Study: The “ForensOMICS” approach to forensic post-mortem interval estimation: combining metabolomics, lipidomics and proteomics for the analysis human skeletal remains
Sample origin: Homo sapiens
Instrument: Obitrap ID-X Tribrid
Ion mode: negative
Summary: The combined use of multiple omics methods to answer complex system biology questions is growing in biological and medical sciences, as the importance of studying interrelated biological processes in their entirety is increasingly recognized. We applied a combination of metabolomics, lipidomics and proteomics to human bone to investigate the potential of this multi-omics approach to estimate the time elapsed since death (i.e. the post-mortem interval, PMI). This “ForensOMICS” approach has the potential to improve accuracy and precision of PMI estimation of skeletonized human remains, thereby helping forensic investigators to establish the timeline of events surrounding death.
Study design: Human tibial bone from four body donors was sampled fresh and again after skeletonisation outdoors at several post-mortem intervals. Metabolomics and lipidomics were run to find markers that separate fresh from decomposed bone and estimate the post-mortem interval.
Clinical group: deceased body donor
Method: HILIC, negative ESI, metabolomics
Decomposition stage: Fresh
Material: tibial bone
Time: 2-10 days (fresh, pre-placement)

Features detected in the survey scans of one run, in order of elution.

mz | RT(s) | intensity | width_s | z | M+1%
660.467 | 299 | 7.7e4 | 17 | - | -
633.448 | 299 | 4.0e4 | 17 | - | -
643.476 | 299 | 2.1e5 | 17 | 1 | 54
738.558 | 299 | 7.8e4 | 15 | - | -
805.582 | 299 | 5.5e4 | 19 | 1 | 62
889.600 | 301 | 6.7e4 | 18 | 1 | 59
878.602 | 301 | 4.5e4 | 18 | - | -
1025.673 | 301 | 4.4e4 | 11 | - | -
465.429 | 301 | 1.0e5 | 8 | 1 | 29
839.585 | 301 | 7.7e4 | 56 | - | -
857.593 | 301 | 7.3e4 | 23 | - | -
609.450 | 301 | 6.8e4 | 6 | 1 | 48
941.648 | 301 | 4.4e4 | 44 | - | -
673.523 | 303 | 9.3e4 | 7 | 1 | 46
642.485 | 303 | 6.3e4 | 5 | - | -
731.329 | 303 | 4.5e4 | 23 | 1 | 44
893.632 | 303 | 4.4e4 | 13 | - | -
1038.710 | 303 | 9.0e4 | 52 | - | -
891.615 | 303 | 4.4e4 | 34 | - | -
523.362 | 304 | 2.3e5 | 7 | 1 | 41
831.633 | 304 | 8.7e4 | 22 | 1 | 63
813.586 | 304 | 4.0e4 | 12 | - | -
922.628 | 305 | 4.6e4 | 47 | - | -
933.701 | 305 | 4.4e4 | 17 | - | -
598.284 | 305 | 4.3e4 | 5 | - | -
675.482 | 305 | 4.2e4 | 11 | 1 | 58
807.592 | 305 | 4.2e4 | 4 | - | -
848.591 | 305 | 8.2e4 | 13 | - | -
840.586 | 305 | 6.1e4 | 17 | - | -
983.564 | 306 | 4.3e4 | 5 | - | -
699.538 | 307 | 1.1e5 | 10 | - | -
1037.708 | 307 | 1.1e5 | 88 | - | -
847.588 | 307 | 1.5e5 | 14 | - | -
1017.682 | 307 | 6.7e4 | 74 | - | -
820.566 | 307 | 5.6e4 | 9 | - | -
915.576 | 307 | 5.3e4 | 12 | 1 | 65
893.593 | 307 | 4.3e4 | 12 | - | -
919.648 | 307 | 4.1e4 | 17 | 1 | 60
637.466 | 308 | 6.1e4 | 13 | - | -
1119.696 | 309 | 4.3e4 | 18 | 1 | 54
966.651 | 309 | 4.0e4 | 19 | - | -
896.611 | 310 | 5.7e4 | 51 | - | -
867.183 | 310 | 9.5e4 | 6 | - | -
841.597 | 310 | 7.5e4 | 13 | - | -
991.189 | 310 | 4.7e4 | 6 | 1 | 90
869.182 | 311 | 1.0e5 | 6 | 1 | 56
967.664 | 311 | 9.3e4 | 53 | - | -
873.604 | 311 | 1.6e5 | 13 | 1 | 58
894.202 | 311 | 1.5e5 | 5 | 1 | 77
868.184 | 311 | 8.7e4 | 6 | - | -
941.590 | 311 | 6.8e4 | 7 | 1 | 40
824.593 | 312 | 4.5e4 | 17 | 1 | 59
491.445 | 312 | 1.3e5 | 12 | 1 | 45
665.496 | 312 | 5.6e4 | 7 | 1 | 37
1041.778 | 312 | 4.6e4 | 22 | 1 | 56
889.661 | 312 | 4.5e4 | 12 | - | -
1077.703 | 312 | 4.2e4 | 31 | - | -
585.450 | 312 | 3.9e4 | 14 | - | -
968.668 | 313 | 6.8e4 | 42 | - | -
751.570 | 314 | 2.3e5 | 26 | 1 | 57
1039.692 | 314 | 1.9e5 | 6 | 1 | 51
627.482 | 315 | 1.6e5 | 15 | 1 | 43
757.559 | 315 | 6.2e4 | 14 | - | -
1067.793 | 315 | 6.1e4 | 27 | - | -
739.533 | 315 | 5.0e4 | 26 | - | -
1062.710 | 316 | 4.2e4 | 40 | - | -
1032.728 | 316 | 4.0e4 | 8 | - | -
505.330 | 317 | 7.9e4 | 5 | 1 | 44
855.506 | 317 | 1.1e5 | 6 | 1 | 36
642.456 | 317 | 3.9e4 | 21 | - | -
459.325 | 318 | 9.8e4 | 6 | 1 | 42
663.482 | 318 | 6.1e4 | 14 | - | -
923.494 | 318 | 5.1e4 | 7 | 1 | 45
787.519 | 318 | 2.2e5 | 6 | 1 | 47
945.664 | 318 | 5.6e4 | 17 | 1 | 58
733.524 | 318 | 4.0e4 | 11 | - | -
673.523 | 319 | 1.1e5 | 7 | 1 | 46
873.666 | 319 | 5.2e4 | 6 | 1 | 58
659.507 | 319 | 5.1e4 | 6 | - | -
709.504 | 319 | 3.9e4 | 4 | - | -
993.681 | 320 | 2.1e5 | 81 | - | -
921.626 | 320 | 6.6e4 | 27 | - | -
1068.797 | 320 | 4.7e4 | 29 | - | -
625.466 | 320 | 6.0e4 | 8 | - | -
659.464 | 321 | 1.6e5 | 11 | 1 | 45
994.684 | 321 | 1.6e5 | 84 | - | -
783.469 | 321 | 9.6e4 | 10 | 1 | 58
1179.733 | 322 | 1.3e5 | 7 | 1 | 57
598.457 | 322 | 6.5e4 | 7 | - | -
802.587 | 322 | 6.0e4 | 13 | - | -
517.298 | 322 | 4.5e4 | 72 | - | -
755.564 | 322 | 4.5e4 | 7 | - | -
652.485 | 324 | 1.2e5 | 15 | - | -
699.538 | 325 | 1.2e5 | 10 | 1 | 46
759.538 | 325 | 4.6e4 | 13 | - | -
1189.751 | 325 | 4.2e4 | 5 | - | -
517.460 | 325 | 4.6e4 | 8 | - | -
809.485 | 326 | 1.9e5 | 14 | 1 | 54
949.655 | 326 | 5.5e4 | 63 | - | -
949.508 | 326 | 4.4e4 | 7 | 1 | 42
813.534 | 326 | 2.0e5 | 6 | 1 | 50
881.521 | 326 | 8.4e4 | 6 | 1 | 49
685.521 | 326 | 5.5e4 | 4 | - | -
1063.724 | 326 | 4.8e4 | 23 | - | -
734.521 | 326 | 4.6e4 | 15 | - | -
1191.765 | 326 | 4.4e4 | 5 | 1 | 78
737.518 | 326 | 4.3e4 | 7 | - | -
747.513 | 326 | 3.9e4 | 5 | 1 | 59
877.600 | 327 | 7.4e4 | 24 | 1 | 80
689.498 | 327 | 6.0e4 | 11 | - | -
765.548 | 327 | 4.2e4 | 16 | 1 | 58
1031.709 | 327 | 4.1e4 | 6 | - | -
763.495 | 328 | 6.6e4 | 13 | 1 | 48
950.658 | 328 | 5.8e4 | 27 | - | -
735.520 | 328 | 4.6e4 | 3 | - | -
605.476 | 328 | 4.3e4 | 10 | - | -
819.633 | 328 | 6.3e4 | 12 | 1 | 50
1061.708 | 328 | 5.0e4 | 38 | - | -
782.582 | 329 | 7.1e4 | 9 | - | -
446.374 | 329 | 5.9e4 | 7 | - | -
645.467 | 329 | 4.9e4 | 18 | - | -
767.473 | 330 | 5.4e4 | 11 | - | -
727.533 | 330 | 4.6e4 | 5 | - | -
965.646 | 331 | 6.8e4 | 16 | - | -
725.518 | 331 | 4.7e4 | 10 | - | -
479.372 | 331 | 1.2e5 | 6 | 1 | 36
751.533 | 331 | 6.5e4 | 16 | 1 | 44
709.524 | 331 | 5.9e4 | 12 | 1 | 54
773.531 | 332 | 2.4e5 | 6 | 1 | 46
975.673 | 332 | 2.4e5 | 21 | 1 | 68
903.616 | 332 | 6.1e4 | 19 | - | -
467.445 | 332 | 4.8e4 | 6 | 1 | 45
850.608 | 332 | 4.1e4 | 41 | - | -
819.558 | 332 | 4.0e4 | 23 | - | -
1019.698 | 334 | 2.2e5 | 73 | - | -
369.157 | 334 | 1.5e5 | 306 | - | -
904.617 | 334 | 4.6e4 | 26 | - | -
1069.679 | 334 | 4.5e4 | 10 | 1 | 54
829.614 | 334 | 4.3e4 | 21 | - | -
1064.729 | 334 | 4.1e4 | 36 | - | -
841.614 | 334 | 4.1e4 | 4 | - | -
992.666 | 334 | 9.3e4 | 34 | - | -
991.665 | 334 | 7.4e4 | 75 | - | -
1018.682 | 335 | 8.8e4 | 29 | - | -
671.484 | 335 | 5.3e4 | 9 | - | -
852.584 | 335 | 4.2e4 | 14 | - | -
682.521 | 335 | 3.9e4 | 5 | - | -
1002.691 | 335 | 2.2e5 | 20 | - | -
753.549 | 335 | 2.0e5 | 7 | 1 | 50
793.490 | 336 | 8.4e4 | 9 | 1 | 62
600.470 | 336 | 4.8e4 | 6 | - | -
777.549 | 337 | 7.9e4 | 19 | - | -
721.523 | 337 | 7.2e4 | 9 | - | -
785.556 | 337 | 4.3e4 | 10 | 1 | 80
707.535 | 337 | 4.1e4 | 14 | - | -
924.643 | 337 | 5.4e4 | 32 | - | -
668.472 | 338 | 1.2e5 | 12 | - | -
827.587 | 338 | 9.8e4 | 17 | 1 | 60
599.466 | 338 | 7.7e4 | 7 | - | -
816.605 | 338 | 1.9e5 | 13 | - | -
526.446 | 338 | 1.3e5 | 6 | 1 | 32
641.453 | 338 | 6.0e4 | 10 | 1 | 52
900.644 | 338 | 4.4e4 | 29 | - | -
611.465 | 338 | 4.1e4 | 8 | - | -
811.590 | 339 | 9.0e4 | 32 | - | -
923.641 | 339 | 7.7e4 | 34 | - | -
582.878 | 339 | 5.6e4 | 39 | - | -
543.436 | 339 | 4.9e4 | 5 | - | -
513.333 | 339 | 4.5e4 | 6 | - | -
446.904 | 339 | 9.7e4 | 139 | - | -
514.891 | 339 | 8.1e4 | 156 | - | -
779.565 | 341 | 2.2e5 | 15 | - | -
683.508 | 342 | 5.2e4 | 11 | 1 | 42
899.634 | 342 | 6.2e4 | 37 | - | -
747.541 | 342 | 4.6e4 | 6 | - | -
791.475 | 342 | 4.5e4 | 11 | - | -
445.258 | 343 | 1.4e5 | 173 | - | -
853.601 | 343 | 1.4e5 | 25 | 1 | 64
838.609 | 343 | 7.7e4 | 21 | - | -
926.659 | 344 | 4.5e4 | 51 | - | -
694.488 | 345 | 1.0e5 | 13 | - | -
793.580 | 345 | 8.8e4 | 9 | 1 | 61
409.309 | 345 | 8.8e4 | 5 | 1 | 26
795.596 | 345 | 2.2e5 | 25 | 1 | 55
703.513 | 345 | 1.7e5 | 9 | 1 | 50
985.691 | 345 | 1.2e5 | 40 | - | -
667.469 | 345 | 7.1e4 | 11 | - | -
803.564 | 345 | 6.7e4 | 11 | - | -
943.664 | 345 | 5.5e4 | 31 | - | -
893.633 | 345 | 5.4e4 | 9 | - | -
778.552 | 345 | 5.2e4 | 4 | - | -
794.620 | 345 | 4.8e4 | 15 | - | -
769.580 | 345 | 4.5e4 | 13 | - | -
666.439 | 345 | 4.2e4 | 5 | 1 | 54
552.461 | 346 | 1.8e5 | 5 | 1 | 42
691.535 | 346 | 8.0e4 | 51 | - | -
810.614 | 346 | 6.9e4 | 10 | - | -
542.433 | 346 | 5.8e4 | 5 | - | -
569.451 | 346 | 4.6e4 | 6 | - | -
782.583 | 347 | 1.0e5 | 8 | - | -
